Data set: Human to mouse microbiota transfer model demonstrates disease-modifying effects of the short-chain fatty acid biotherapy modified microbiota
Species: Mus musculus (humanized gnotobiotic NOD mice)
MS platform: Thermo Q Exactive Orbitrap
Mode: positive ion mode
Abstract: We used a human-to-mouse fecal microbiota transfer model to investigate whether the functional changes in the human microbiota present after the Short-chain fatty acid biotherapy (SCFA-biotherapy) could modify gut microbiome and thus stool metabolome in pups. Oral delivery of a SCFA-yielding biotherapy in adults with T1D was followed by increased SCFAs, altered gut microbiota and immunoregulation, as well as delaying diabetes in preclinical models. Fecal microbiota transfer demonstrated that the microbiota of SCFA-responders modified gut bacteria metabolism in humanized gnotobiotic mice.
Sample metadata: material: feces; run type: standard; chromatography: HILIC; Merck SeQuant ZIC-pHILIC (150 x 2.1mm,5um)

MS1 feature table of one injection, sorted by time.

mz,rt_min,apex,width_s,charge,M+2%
113.0963,5.02,4.2e5,6,-,-
140.1073,5.02,4.2e5,8,-,-
89.0596,5.02,4.2e5,8,-,-
285.1322,5.02,4.1e5,5,-,-
287.0700,5.02,4.1e5,5,-,-
176.1286,5.02,4.0e5,5,-,-
616.4276,5.02,3.9e5,5,-,-
280.1766,5.02,3.7e5,5,-,-
174.0554,5.02,3.7e5,11,-,-
114.0551,5.02,3.3e5,25,-,-
142.0866,5.02,3.3e5,35,-,-
289.0589,5.02,3.2e5,11,-,-
238.1650,5.02,3.2e5,16,-,-
317.0919,5.02,3.1e5,4,-,-
151.0758,5.02,2.9e5,6,-,-
220.1549,5.02,2.8e5,8,-,-
215.1395,5.02,2.8e5,7,-,-
314.1809,5.02,2.6e5,8,-,-
149.0964,5.02,2.5e5,7,-,-
162.0917,5.02,2.4e5,20,-,-
156.1387,5.02,2.3e5,8,-,-
312.2020,5.02,2.3e5,7,-,-
199.1337,5.02,2.0e5,7,-,-
243.1229,5.02,1.9e5,7,-,-
257.0994,5.02,1.9e5,6,-,-
116.0708,5.02,1.9e5,22,-,-
191.0489,5.02,1.9e5,5,-,-
192.1599,5.02,1.8e5,15,-,-
138.1128,5.02,1.8e5,8,-,-
107.0857,5.02,1.8e5,8,-,-
244.1545,5.02,1.7e5,7,-,-
278.1603,5.02,1.7e5,5,-,-
230.1029,5.02,1.7e5,5,-,-
129.0549,5.02,1.6e5,7,-,-
101.0599,5.02,1.4e5,7,-,-
321.0910,5.02,1.4e5,9,-,-
111.0806,5.02,1.4e5,9,-,-
131.0858,5.02,1.4e5,9,-,-
145.0855,5.02,1.4e5,13,-,-
111.0443,5.02,1.4e5,7,-,-
